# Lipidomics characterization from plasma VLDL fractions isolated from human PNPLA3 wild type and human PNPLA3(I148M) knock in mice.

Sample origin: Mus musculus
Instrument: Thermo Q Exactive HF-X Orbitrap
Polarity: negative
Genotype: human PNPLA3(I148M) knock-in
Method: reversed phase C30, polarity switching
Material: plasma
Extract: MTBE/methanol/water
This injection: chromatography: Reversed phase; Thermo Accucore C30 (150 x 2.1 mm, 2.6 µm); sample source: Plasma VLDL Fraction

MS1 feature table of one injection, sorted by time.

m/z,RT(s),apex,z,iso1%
640.8102,556,7.7e4,-,-
586.8375,556,6.2e4,-,-
219.0984,556,5.7e4,-,-
458.8947,557,5.6e4,-,-
452.9233,558,1.1e5,-,-
610.8429,558,6.9e4,-,-
209.1541,558,5.3e4,-,-
384.9488,559,7.4e4,-,-
210.8838,560,8.0e4,-,-
353.9548,560,7.7e4,-,-
540.9236,560,6.1e4,-,-
362.8761,560,5.7e4,-,-
636.8775,560,4.5e4,-,-
624.8597,562,8.8e4,-,-
735.5825,562,7.3e4,-,-
472.9359,562,7.1e4,-,-
250.1607,563,9.1e4,-,-
576.8827,563,5.5e4,-,-
248.8304,564,9.8e4,-,-
522.9097,564,5.5e4,-,-
346.9973,564,5.4e4,-,-
330.1120,564,5.6e4,-,-
514.9218,564,5.3e4,-,-
550.8805,565,9.6e4,-,-
359.1083,565,9.0e4,-,-
688.9577,565,6.5e4,-,-
262.9896,566,1.0e5,-,-
250.9806,566,8.3e4,-,-
362.9414,566,5.9e4,-,-
242.1766,568,9.2e4,-,-
642.8078,568,6.0e4,-,-
582.9089,570,9.9e4,-,-
325.1845,570,9.5e4,-,-
294.9540,572,7.3e4,-,-
838.9478,572,6.4e4,-,-
582.8823,574,6.8e4,-,-
359.1082,576,7.9e4,-,-
301.5256,576,7.6e4,-,-
253.1450,576,5.6e4,-,-
542.8536,576,5.4e4,-,-
304.9144,577,9.0e4,-,-
212.9649,577,6.0e4,-,-
346.9974,577,5.7e4,-,-
376.0679,578,7.0e4,-,-
249.0101,581,1.4e5,-,-
212.9108,581,1.3e5,-,-
353.9547,581,8.2e4,-,-
838.9486,581,7.8e4,-,-
500.9064,581,7.3e4,-,-
735.5820,581,7.3e4,-,-
362.9417,582,7.7e4,-,-
472.9361,582,6.8e4,-,-
367.1356,582,6.6e4,-,-
330.1122,584,7.6e4,-,-
231.0485,584,6.1e4,-,-
227.0280,584,4.7e4,-,-
415.9253,586,6.2e4,-,-
550.9456,586,5.9e4,-,-
384.9486,587,7.9e4,-,-
621.8674,587,5.3e4,-,-
550.8811,587,1.0e5,-,-
534.9317,587,6.0e4,-,-
814.6024,588,1.1e5,-,-
357.1161,588,6.5e4,-,-
747.6176,589,8.3e4,-,-
248.9371,590,1.4e5,-,-
245.9889,590,6.4e4,-,-
249.0098,591,1.3e5,-,-
486.9521,592,4.5e4,-,-
224.9990,594,1.5e5,-,-
325.1844,595,8.3e4,-,-
301.5246,595,6.5e4,-,-
552.9426,595,7.7e4,-,-
237.0757,595,7.6e4,-,-
208.0492,595,4.7e4,-,-
838.9480,596,7.7e4,-,-
346.8841,596,7.4e4,-,-
610.8425,597,6.4e4,-,-
357.0647,600,5.9e4,-,-
294.9540,601,7.6e4,-,-
250.1607,602,1.0e5,-,-
247.7946,602,9.3e4,-,-
249.1182,602,8.7e4,-,-
249.0142,602,7.9e4,-,-
359.1077,602,6.6e4,-,-
299.0982,603,8.6e4,-,-
550.9449,603,7.4e4,-,-
209.1542,603,6.0e4,-,-
244.1139,604,9.6e4,-,-
357.1167,605,7.6e4,-,-
212.9650,605,6.9e4,-,-
330.1120,605,6.6e4,-,-
248.8304,607,9.5e4,-,-
250.9806,607,7.6e4,-,-
456.8987,607,7.0e4,-,-
576.8828,607,6.9e4,-,-
231.0485,607,5.7e4,-,-
602.8546,607,5.3e4,-,-
582.8830,607,4.4e4,-,-
311.1692,608,9.0e4,-,-
514.9213,608,6.5e4,-,-
230.0414,609,7.0e4,-,-
369.1032,609,6.3e4,-,-
534.9322,609,5.3e4,-,-
325.1845,610,8.2e4,-,-
362.8762,610,8.0e4,-,-
552.9434,610,7.3e4,-,-
642.8070,610,6.4e4,-,-
367.1356,610,6.3e4,-,-
210.8839,610,1.7e5,-,-
212.8817,610,1.3e5,-,-
229.0384,610,1.0e5,-,-
590.8982,610,6.2e4,-,-
770.5757,611,6.9e4,-,-
472.9362,611,6.4e4,-,-
616.8699,611,5.8e4,-,-
219.0984,611,4.6e4,-,-
248.9370,612,1.4e5,-,-
249.0234,613,1.5e5,-,-
369.8789,613,1.0e5,-,-
624.8596,613,8.1e4,-,-
372.1273,614,6.0e4,-,-
299.0982,614,5.3e4,-,-
343.1242,615,7.9e4,-,-
245.9890,615,7.1e4,-,-
681.6160,615,5.0e4,-,-
248.8298,616,1.1e5,-,-
301.5262,616,5.9e4,-,-
208.0726,617,1.0e5,-,-
249.2194,617,7.1e4,-,-
458.8942,617,6.8e4,-,-
267.0680,618,1.1e5,-,-
452.9233,618,9.5e4,-,-
353.9550,618,8.3e4,-,-
242.1766,618,9.7e4,-,-
838.9491,618,8.5e4,-,-
237.0758,618,5.6e4,-,-
249.1156,619,9.6e4,-,-
262.9897,619,9.2e4,-,-
357.1163,619,6.2e4,-,-
249.2140,621,1.2e5,-,-
550.8805,622,1.1e5,-,-
248.9370,623,1.0e5,-,-
230.0415,623,6.5e4,-,-
552.9422,623,6.4e4,-,-
224.9987,624,1.6e5,-,-
514.8937,624,1.0e5,-,-
245.9890,625,8.0e4,-,-
399.9606,625,6.5e4,-,-
658.8198,625,4.9e4,-,-
393.9434,626,6.4e4,-,-
330.1118,626,5.3e4,-,-
769.5726,627,1.1e5,-,-
642.8073,627,7.2e4,-,-
208.0495,627,4.7e4,-,-
231.0484,628,8.8e4,-,-
250.9806,629,1.3e5,-,-
294.9539,629,8.3e4,-,-
249.9637,629,8.1e4,-,-
243.0603,629,6.5e4,-,-
369.1028,630,5.7e4,-,-
845.5897,631,1.4e5,-,-
372.1139,631,8.6e4,-,-
299.0981,631,6.8e4,-,-
466.9447,632,7.8e4,-,-
367.1354,632,7.7e4,-,-
735.5828,632,7.2e4,-,-
376.0680,632,6.5e4,-,-
249.0093,633,1.6e5,-,-
554.8737,633,9.4e4,-,-
550.9452,633,9.1e4,-,-
514.9211,633,7.1e4,-,-
357.1167,633,6.9e4,-,-
492.8557,633,4.6e4,-,-
224.9988,635,1.3e5,-,-
330.1118,635,8.8e4,-,-
500.9065,635,6.1e4,-,-
316.9608,635,5.5e4,-,-
616.8708,636,7.9e4,-,-
219.0984,636,6.0e4,-,-
236.9298,637,1.2e5,-,-
212.9647,638,8.8e4,-,-
346.9979,639,8.6e4,-,-
540.9243,639,5.6e4,-,-
652.8287,640,9.7e4,-,-
610.8424,640,7.5e4,-,-
369.8786,640,5.8e4,-,-
248.7299,641,1.2e5,-,-
244.1138,641,1.1e5,-,-
590.8978,641,7.2e4,-,-
301.5257,641,6.1e4,-,-
325.1844,641,7.9e4,-,-
304.9145,641,6.3e4,-,-
484.9551,642,1.1e5,-,-
500.9064,642,6.9e4,-,-
688.9586,642,6.9e4,-,-
642.8071,642,6.8e4,-,-
534.9313,644,5.1e4,-,-
243.0605,645,9.1e4,-,-
582.8809,646,5.1e4,-,-
253.1449,647,7.0e4,-,-
727.6004,648,7.7e4,-,-
249.0097,649,1.3e5,-,-
210.8838,649,7.9e4,-,-
624.8591,649,7.2e4,-,-
582.9085,649,7.0e4,-,-
249.1183,650,9.3e4,-,-
735.5814,650,7.1e4,-,-
362.9415,650,6.9e4,-,-
369.8785,651,7.7e4,-,-
317.0968,651,6.5e4,-,-
362.8759,651,5.3e4,-,-
236.9298,653,7.8e4,-,-
652.8281,653,7.5e4,-,-
838.9485,654,6.4e4,-,-
376.0677,654,5.4e4,-,-
249.9635,655,1.1e5,-,-
208.0726,655,9.0e4,-,-
552.9425,656,8.8e4,-,-
330.1120,656,8.7e4,-,-
845.5896,656,2.0e5,1,52
249.9638,656,9.9e4,-,-
287.0986,656,5.9e4,-,-
458.8946,656,5.1e4,-,-
616.8699,658,5.1e4,-,-
582.8826,659,6.2e4,-,-
472.9361,660,6.9e4,-,-
248.7296,661,1.6e5,-,-
249.2141,661,1.1e5,-,-
726.6457,662,9.6e4,-,-
301.5247,662,7.3e4,-,-
300.0818,662,6.9e4,-,-
294.9540,663,9.1e4,-,-
245.9890,663,7.4e4,-,-
372.1275,663,7.1e4,-,-
357.0645,663,6.9e4,-,-
439.4160,663,5.2e4,-,-
535.9356,663,4.9e4,-,-
253.1448,664,8.1e4,-,-
756.9457,664,6.9e4,-,-
249.0095,664,1.1e5,-,-
250.1606,664,7.8e4,-,-
247.7945,664,7.3e4,-,-
727.6016,664,5.4e4,-,-
550.9447,665,6.4e4,-,-
466.9450,665,5.4e4,-,-
838.9487,666,9.0e4,-,-
446.9064,667,1.4e5,-,-
248.9376,668,1.4e5,-,-
640.8105,668,8.8e4,-,-
652.8290,670,7.0e4,-,-
814.6021,670,6.8e4,-,-
458.8951,671,6.5e4,-,-
304.9146,671,7.3e4,-,-
550.8805,672,7.9e4,-,-
357.0640,672,7.3e4,-,-
256.9556,672,6.5e4,-,-
248.8294,673,1.1e5,-,-
568.8931,673,9.7e4,-,-
624.8589,674,7.2e4,-,-
247.7943,676,7.2e4,-,-
616.8693,676,5.5e4,-,-
396.8916,676,5.4e4,-,-
287.0702,677,7.4e4,-,-
224.9980,678,1.4e5,-,-
443.1512,679,7.5e4,-,-
735.5824,679,6.8e4,-,-
455.4112,679,6.9e4,-,-
472.9360,679,5.8e4,-,-
237.0757,680,8.0e4,-,-
492.8561,681,6.0e4,-,-
231.0487,681,6.0e4,-,-
331.9731,682,1.3e5,-,-
439.4159,682,8.1e4,-,-
550.9450,682,7.1e4,-,-
325.1846,683,8.3e4,-,-
582.9088,683,6.8e4,-,-
280.0899,686,7.9e4,-,-
466.9448,686,6.3e4,-,-
248.7296,687,1.7e5,-,-
249.2142,687,1.1e5,-,-
397.3692,687,6.9e4,-,-
304.9143,687,6.9e4,-,-
344.0912,687,5.5e4,-,-
747.6175,688,1.0e5,-,-
688.9567,688,6.8e4,-,-
346.9977,689,9.4e4,-,-
353.9548,689,8.8e4,-,-
372.1274,689,5.7e4,-,-
317.0966,691,7.9e4,-,-
367.1352,692,9.7e4,-,-
384.9486,692,9.6e4,-,-
376.0682,692,7.6e4,-,-
403.0934,692,5.5e4,-,-
552.9423,693,8.6e4,-,-
287.0985,693,5.8e4,-,-
249.0101,694,1.3e5,-,-
484.9551,694,8.0e4,-,-
814.6016,694,6.5e4,-,-
245.9890,694,6.3e4,-,-
249.1194,695,8.6e4,-,-
550.8804,696,5.9e4,-,-
248.9370,697,1.3e5,-,-
249.9639,697,8.9e4,-,-
455.4111,697,6.6e4,-,-
500.9070,697,5.6e4,-,-
267.0680,698,8.1e4,-,-
372.1275,698,6.0e4,-,-
250.9806,700,1.2e5,-,-
568.8930,700,9.0e4,-,-
232.9322,700,7.1e4,-,-
466.9450,701,7.2e4,-,-
482.9574,702,8.2e4,-,-
250.1608,703,8.8e4,-,-
353.9549,703,6.2e4,-,-
294.9540,703,5.5e4,-,-
229.1085,704,4.4e4,-,-
249.2207,705,5.9e4,-,-
352.8544,706,1.4e5,-,-
303.9139,706,1.1e5,-,-
301.5288,706,5.9e4,-,-
236.9298,707,1.0e5,-,-
369.8783,708,7.1e4,-,-
219.0984,708,5.6e4,-,-
484.9552,709,6.4e4,-,-
224.9948,709,1.5e5,-,-
248.8301,709,1.1e5,-,-
249.9635,709,9.5e4,-,-
242.1766,709,9.1e4,-,-
550.9455,709,6.7e4,-,-
369.1034,710,5.4e4,-,-
500.9073,710,5.2e4,-,-
346.9976,712,6.5e4,-,-
290.1196,714,5.5e4,-,-
325.1846,715,8.7e4,-,-
353.9549,715,7.0e4,-,-
397.3692,715,5.0e4,-,-
249.1179,717,9.3e4,-,-
652.8293,717,8.2e4,-,-
250.9807,718,9.0e4,-,-
311.1693,718,7.9e4,-,-
590.8980,718,5.1e4,-,-
224.9981,719,9.9e4,-,-
828.5646,720,1.4e5,-,-
812.6291,720,1.2e5,-,-
249.9635,720,1.0e5,-,-
640.8106,720,6.8e4,-,-
355.0879,720,6.5e4,-,-
203.0602,720,5.7e4,-,-
440.8899,722,7.1e4,-,-
727.6007,722,6.8e4,-,-
507.2069,722,6.4e4,-,-
471.9436,722,5.0e4,-,-
720.5914,723,1.9e5,1,62
838.9488,723,9.3e4,-,-
843.5940,723,8.2e4,-,-
582.9091,724,7.8e4,-,-
403.0935,724,5.6e4,-,-
452.9236,725,1.4e5,-,-
624.8605,725,7.4e4,-,-
294.9539,725,8.3e4,-,-
212.9648,725,5.0e4,-,-
393.9438,726,5.9e4,-,-
747.6135,728,1.7e5,-,-
640.8098,728,8.5e4,-,-
610.8428,728,6.0e4,-,-
642.8073,728,5.9e4,-,-
550.9453,729,8.7e4,-,-
249.1203,729,8.5e4,-,-
224.9936,730,1.4e5,-,-
262.9897,730,9.4e4,-,-
285.9093,730,6.3e4,-,-
701.5860,731,1.2e5,-,-
249.1171,731,1.0e5,-,-
357.1165,731,8.4e4,-,-
303.9141,731,6.7e4,-,-
495.4783,731,6.5e4,-,-
299.9192,731,6.5e4,-,-
218.0782,731,5.7e4,-,-
249.0094,732,1.5e5,-,-
474.9335,732,1.4e5,-,-
453.4322,732,1.2e5,-,-
411.3852,732,1.1e5,-,-
544.8520,732,1.0e5,-,-
325.1844,732,9.2e4,-,-
582.8824,732,9.1e4,-,-
467.9489,732,7.6e4,-,-
592.8306,732,6.1e4,-,-
753.5444,732,5.5e4,-,-
421.9429,732,4.4e4,-,-
460.8922,733,1.9e5,-,-
574.8196,733,1.8e5,-,-
540.8338,733,1.3e5,-,-
620.7999,733,9.9e4,-,-
498.9714,733,9.2e4,-,-
436.9525,733,6.8e4,-,-
600.8546,733,1.2e5,-,-
528.8142,733,1.1e5,-,-
397.3690,733,9.3e4,-,-
422.9367,733,9.2e4,-,-
